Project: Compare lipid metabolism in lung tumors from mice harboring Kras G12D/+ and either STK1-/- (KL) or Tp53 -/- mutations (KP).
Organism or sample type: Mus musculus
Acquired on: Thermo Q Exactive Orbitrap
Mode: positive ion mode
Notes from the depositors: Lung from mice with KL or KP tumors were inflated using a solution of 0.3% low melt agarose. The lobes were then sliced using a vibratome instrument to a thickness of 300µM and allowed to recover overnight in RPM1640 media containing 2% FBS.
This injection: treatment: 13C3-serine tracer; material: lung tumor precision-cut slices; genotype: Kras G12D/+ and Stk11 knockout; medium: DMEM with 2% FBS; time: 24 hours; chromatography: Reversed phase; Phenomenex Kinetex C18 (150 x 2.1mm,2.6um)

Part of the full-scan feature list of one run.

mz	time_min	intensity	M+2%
530.324	7.68	1.0e6	-
548.371	7.68	9.5e5	-
693.455	7.69	2.4e6	-
457.329	7.69	1.1e6	-
403.305	7.70	3.3e6	3
532.337	7.70	2.6e6	-
688.499	7.70	2.5e6	10
452.373	7.70	1.7e6	-
570.353	7.70	7.8e5	-
425.287	7.71	6.1e6	3
502.291	7.71	5.3e6	5
704.447	7.71	4.9e6	8
473.340	7.71	2.4e6	-
371.327	7.71	9.6e5	-
602.371	7.71	9.3e5	11
311.258	7.72	6.0e6	2
519.325	7.72	5.8e6	2
346.295	7.72	1.6e6	-
367.224	7.72	1.5e6	25
365.277	7.72	9.3e5	14
551.435	7.72	6.5e5	-
355.252	7.72	1.2e6	-
456.321	7.72	1.0e6	-
261.088	7.72	1.0e6	-
564.394	7.72	6.0e5	-
429.319	7.73	2.5e6	-
301.211	7.74	2.4e6	-
434.339	7.74	1.1e6	-
672.421	7.74	1.0e6	9
357.240	7.74	9.2e5	-
317.247	7.75	1.3e6	-
309.240	7.75	8.7e5	-
269.247	7.76	2.4e6	-
594.353	7.76	2.2e6	6
572.371	7.77	4.3e6	7
401.266	7.77	6.5e5	-
380.337	7.78	1.4e6	-
545.361	7.78	1.2e6	-
518.301	7.79	1.1e6	-
410.293	7.79	9.1e5	9
628.499	7.79	6.9e5	11
389.268	7.81	8.1e5	-
514.380	7.82	1.4e6	-
532.337	7.83	2.6e6	4
520.316	7.83	1.5e6	-
553.342	7.83	6.0e5	-
556.397	7.85	2.6e6	5
554.347	7.85	6.8e5	-
532.365	7.86	1.8e6	5
514.355	7.86	1.4e6	-
578.379	7.86	1.1e6	-
530.324	7.86	3.1e6	-
327.232	7.86	1.6e6	-
280.263	7.88	1.7e6	-
548.371	7.89	3.9e6	6
584.473	7.89	7.4e5	12
350.326	7.90	9.3e5	-
341.247	7.91	1.1e6	-
495.321	7.91	8.1e5	-
333.300	7.91	7.9e5	-
502.389	7.92	8.9e5	-
570.353	7.92	7.3e5	-
468.308	7.93	1.4e6	6
403.284	7.93	3.6e6	3
476.254	7.93	7.8e5	-
311.237	7.93	6.8e5	-
355.284	7.94	4.5e6	2
337.274	7.94	2.2e6	-
263.237	7.94	2.2e6	-
343.295	7.94	1.6e6	-
379.284	7.95	4.1e6	3
462.295	7.95	2.7e6	-
299.258	7.96	8.2e5	-
287.237	7.96	7.2e5	-
377.266	7.97	3.2e6	-
305.247	7.97	8.5e5	-
401.266	7.98	2.5e6	-
339.250	7.98	7.8e5	-
540.447	7.99	8.1e5	-
330.300	7.99	7.2e5	-
482.262	8.00	7.3e5	-
506.361	8.00	1.9e6	-
620.410	8.01	9.4e5	-
674.464	8.02	6.2e5	8
530.359	8.03	1.2e6	-
508.377	8.05	4.2e6	4
546.353	8.08	7.6e6	4
1061.564	8.11	7.4e5	22
947.554	8.12	3.1e6	16
1013.564	8.12	1.9e6	19
669.331	8.12	1.6e6	7
974.958	8.12	1.5e6	-
686.358	8.12	1.3e6	10
581.243	8.12	9.1e5	-
1037.564	8.12	8.3e5	22
668.347	8.12	6.7e5	-
1296.087	8.12	6.2e5	-
1290.630	8.13	4.4e6	29
1295.585	8.13	1.9e6	26
1291.132	8.13	9.0e5	-
1273.603	8.13	8.2e5	29
697.361	8.14	4.6e6	8
696.353	8.14	4.6e6	-
972.481	8.14	1.9e6	-
675.261	8.14	1.8e6	7
656.808	8.14	1.2e6	-
705.342	8.14	6.5e5	11
678.470	8.16	9.7e5	9
608.393	8.18	7.1e5	-
504.306	8.19	1.7e6	6
622.408	8.20	1.2e6	9
501.340	8.24	6.9e5	6
550.386	8.28	7.6e5	5
562.327	8.31	4.6e6	6
1069.716	8.31	3.4e6	18
583.419	8.31	2.3e6	-
628.356	8.31	7.1e5	-
604.311	8.32	7.6e5	33
543.344	8.32	6.1e5	-
506.360	8.33	6.0e5	-
1005.689	8.38	1.2e6	19
1027.670	8.38	9.0e5	18
598.489	8.39	5.9e5	-
504.307	8.40	5.0e6	7
985.624	8.41	2.2e6	20
680.450	8.41	1.5e6	10
504.405	8.41	7.6e5	7
523.325	8.43	2.9e6	-
669.332	8.44	8.7e5	10
683.544	8.45	4.8e6	9
550.388	8.49	2.5e6	6
563.552	8.51	6.9e5	6
734.571	8.52	1.1e6	11
732.555	8.52	7.5e5	-
721.488	8.53	6.0e5	10
543.420	8.56	2.3e6	5
600.404	8.58	6.7e5	9
678.472	8.60	1.2e6	8
734.571	8.64	1.1e6	-
732.556	8.64	7.1e5	-
508.377	8.78	6.5e6	-
830.555	8.78	7.1e5	12
565.400	8.79	1.5e6	5
803.658	8.79	8.5e5	11
538.387	8.80	2.8e6	5
542.413	8.80	1.0e6	-
508.412	8.81	3.7e6	-
576.402	8.81	6.6e5	7
532.374	8.83	6.8e5	-
501.372	8.88	1.6e6	5
654.333	8.95	8.0e5	7
771.647	8.97	1.6e6	11
793.630	8.97	8.0e5	12
804.540	8.99	7.4e5	9
720.519	9.00	9.9e5	4
734.570	9.01	2.3e6	10
732.555	9.01	1.4e6	-
706.539	9.01	6.3e5	12
731.571	9.15	1.0e6	10
790.560	9.18	1.7e6	-
771.646	9.23	3.5e6	13
793.628	9.23	2.5e6	12
532.436	9.26	6.1e5	5
552.403	9.27	3.0e6	5
578.419	9.40	9.8e5	6
628.434	9.40	6.8e5	9
619.614	9.44	1.2e6	8
734.534	9.46	2.8e6	-
772.549	9.49	7.7e5	-
788.544	9.51	1.5e6	-
508.437	9.53	2.1e6	5
760.549	9.58	6.7e5	-
562.165	9.59	6.6e5	-
557.209	9.60	5.5e6	3
592.461	9.60	6.0e5	-
604.434	9.68	1.1e6	6
823.658	9.68	7.9e5	18
622.445	9.70	1.3e6	6
722.534	9.71	1.0e6	9
538.423	9.77	1.1e6	6
814.560	9.78	7.2e5	-
770.531	9.78	1.2e6	-
750.564	9.82	2.5e6	11
786.564	9.82	1.2e6	-
606.476	9.83	4.8e6	6
803.543	9.83	2.1e6	14
628.458	9.83	9.0e5	-
810.564	9.84	7.9e5	-
744.518	9.90	8.0e5	-
580.434	9.92	1.4e6	5
768.516	9.93	5.9e5	-
746.533	9.96	2.8e6	-
689.436	9.96	1.5e6	7
684.481	9.97	9.0e5	9
667.455	9.97	6.7e5	7
576.465	9.99	1.0e6	5
606.449	10.02	1.2e6	7
764.576	10.05	1.5e6	11
860.313	10.05	7.3e5	14
620.491	10.06	1.4e6	6
823.490	10.06	1.4e6	14
863.482	10.06	9.2e5	13
858.527	10.07	1.2e6	18
711.646	10.09	1.4e6	-
759.929	10.09	1.0e6	-
799.490	10.09	6.5e5	15
834.527	10.09	6.3e5	-
510.451	10.10	5.0e6	6
722.532	10.10	3.6e6	9
1540.833	10.10	1.0e6	45
1518.852	10.10	7.8e5	37
674.474	10.11	8.4e5	10
784.545	10.11	8.0e5	-
657.234	10.12	3.6e6	8
862.624	10.12	2.1e6	14
750.564	10.12	7.5e5	11
1065.703	10.12	6.9e5	22
693.469	10.12	1.7e6	9
710.496	10.13	2.5e6	9
715.451	10.13	2.2e6	11
602.415	10.14	8.5e5	-
694.501	10.17	4.1e6	8
774.563	10.17	2.9e6	-
538.386	10.18	6.7e5	-
872.527	10.19	7.3e5	-
810.527	10.19	1.5e6	11
815.482	10.19	1.4e6	16
757.479	10.19	9.0e5	13
571.396	10.19	7.8e5	-
775.490	10.20	2.3e6	12
793.500	10.20	1.2e6	11
566.441	10.20	9.4e5	-
824.527	10.20	8.0e5	-
822.563	10.22	1.6e6	-
848.527	10.22	8.1e5	-
628.430	10.22	7.2e5	-
717.469	10.23	7.9e5	-
739.451	10.23	7.6e5	-
545.456	10.24	3.3e6	-
734.496	10.24	1.4e6	-
814.559	10.24	9.4e5	-
727.490	10.24	7.3e5	-
709.479	10.24	6.7e5	-
745.500	10.24	6.2e5	-
751.489	10.24	5.9e5	-
889.497	10.25	5.8e6	-
722.532	10.25	4.6e6	10
905.472	10.25	6.3e5	-
788.578	10.26	1.6e6	13
632.463	10.26	9.4e5	13
1153.719	10.26	6.1e5	28
820.547	10.26	2.3e6	-
564.401	10.27	8.0e5	-
698.474	10.28	1.0e6	15
741.466	10.29	1.5e6	-
697.656	10.30	7.7e6	11
784.512	10.30	1.3e6	-
767.483	10.30	7.3e5	-
595.471	10.31	1.4e6	-
736.511	10.33	6.8e6	9
719.485	10.33	4.6e6	8
760.511	10.33	1.2e6	-
891.504	10.33	1.0e6	-
800.531	10.33	7.1e5	-
571.471	10.33	2.0e6	-
743.485	10.33	6.4e5	-
796.548	10.34	2.9e6	-
898.542	10.34	1.0e6	-
881.517	10.34	6.5e5	-
850.542	10.35	1.3e6	-
536.467	10.36	2.4e6	7
610.445	10.36	6.8e5	-
843.517	10.37	4.6e6	16
807.495	10.37	2.9e6	15
772.547	10.38	4.9e6	6
865.498	10.38	2.1e6	-
783.495	10.39	6.5e6	13
590.479	10.39	2.1e6	7
752.507	10.39	6.5e5	-
841.498	10.40	4.0e6	-
590.195	10.40	9.4e5	-
672.457	10.40	8.2e5	-
756.516	10.40	6.4e5	-
992.739	10.41	1.1e6	-
547.519	10.42	1.3e6	10
753.506	10.43	4.0e6	9
793.500	10.43	2.3e6	-
735.495	10.43	2.2e6	-
771.517	10.43	2.0e6	13
535.471	10.43	1.2e6	-
810.527	10.44	3.3e6	-
788.543	10.44	2.2e6	-
724.490	10.44	1.2e6	-
815.482	10.44	6.1e5	-
540.503	10.45	5.5e6	6
621.487	10.45	3.5e6	-
798.563	10.45	2.1e6	-
729.543	10.45	1.5e6	-
703.490	10.45	7.0e5	-
993.742	10.45	6.3e5	-
934.639	10.46	2.4e6	19
736.498	10.46	7.5e5	-
1511.976	10.46	7.4e5	-
791.685	10.46	6.7e5	-
673.527	10.47	5.6e6	8
767.482	10.47	4.6e6	-
599.493	10.47	1.8e6	-
720.516	10.47	1.8e6	-
725.512	10.47	1.5e6	9
948.558	10.47	1.0e6	21
685.479	10.47	1.0e6	-
721.500	10.47	8.6e5	-
857.516	10.47	7.6e6	-
879.498	10.47	1.4e6	-
783.457	10.47	6.2e5	-
851.521	10.48	3.6e6	17
834.517	10.48	7.9e5	-
887.562	10.49	2.2e6	12
869.532	10.49	1.7e6	22
692.521	10.49	1.0e6	-
898.542	10.49	8.1e5	-
748.547	10.50	6.6e6	-
907.532	10.50	1.4e6	15
924.558	10.51	2.6e6	19
833.515	10.51	1.5e6	-
1225.740	10.51	9.4e5	34
881.517	10.51	8.8e5	-
708.553	10.51	7.8e5	-
716.657	10.52	9.3e5	-
780.515	10.52	7.7e5	-
594.448	10.53	2.1e6	-
695.502	10.53	1.7e6	92
876.559	10.53	3.3e6	17
859.532	10.53	2.4e6	-
1461.960	10.53	8.6e5	-
717.467	10.54	5.8e6	6
1411.945	10.54	2.0e6	33
678.507	10.54	6.2e5	-
1389.963	10.55	2.9e6	32
776.579	10.55	2.7e6	-
1463.977	10.55	1.5e6	-
827.521	10.55	1.4e6	-
1439.979	10.55	1.1e6	58
845.533	10.55	8.4e5	-
754.533	10.55	6.9e5	-
860.542	10.56	4.7e6	-
671.502	10.56	2.8e6	11
1485.961	10.56	6.9e5	-
863.563	10.56	6.7e5	-
826.543	10.58	5.2e6	16
791.482	10.58	1.7e6	-
856.511	10.58	6.0e5	-
809.516	10.59	6.6e6	14
759.495	10.59	6.6e6	-
843.515	10.59	2.2e6	-
566.453	10.59	1.9e6	-
623.385	10.59	1.5e6	-
814.548	10.59	1.3e6	-
831.498	10.59	9.1e5	-
801.582	10.59	6.8e5	-
836.542	10.60	6.8e6	-
647.502	10.60	4.8e6	10
817.498	10.60	2.4e6	-
680.521	10.60	2.4e6	11
841.498	10.60	5.9e5	-
561.487	10.60	2.9e6	7
819.516	10.60	2.5e6	-
782.495	10.60	7.0e5	-
794.531	10.60	6.7e5	-
585.487	10.60	6.0e5	-
753.505	10.61	2.9e6	-
720.516	10.61	2.3e6	-
750.527	10.61	1.2e6	-
642.435	10.61	8.8e5	-
733.501	10.61	7.1e5	-
793.498	10.62	4.7e6	-
774.563	10.62	4.3e6	-
729.505	10.62	3.9e6	11
747.516	10.62	3.1e6	15
715.654	10.62	1.7e6	-
1564.007	10.62	1.0e6	78
736.500	10.62	7.0e5	-
711.495	10.63	4.2e6	-
926.574	10.63	1.4e6	-
764.543	10.63	1.0e6	-
719.568	10.63	1.0e6	-
661.527	10.63	9.7e5	-
1537.991	10.63	7.1e5	-
830.565	10.63	6.0e5	-
1470.999	10.63	6.0e5	48
814.555	10.64	1.1e6	-
1489.992	10.64	8.1e5	-
735.563	10.64	7.0e5	-
774.506	10.64	6.0e5	-
1513.991	10.65	1.9e6	-
1517.011	10.65	1.3e6	-
1509.036	10.65	1.2e6	46
776.748	10.65	1.2e6	-
1492.009	10.66	5.1e6	47
592.469	10.66	1.1e6	-
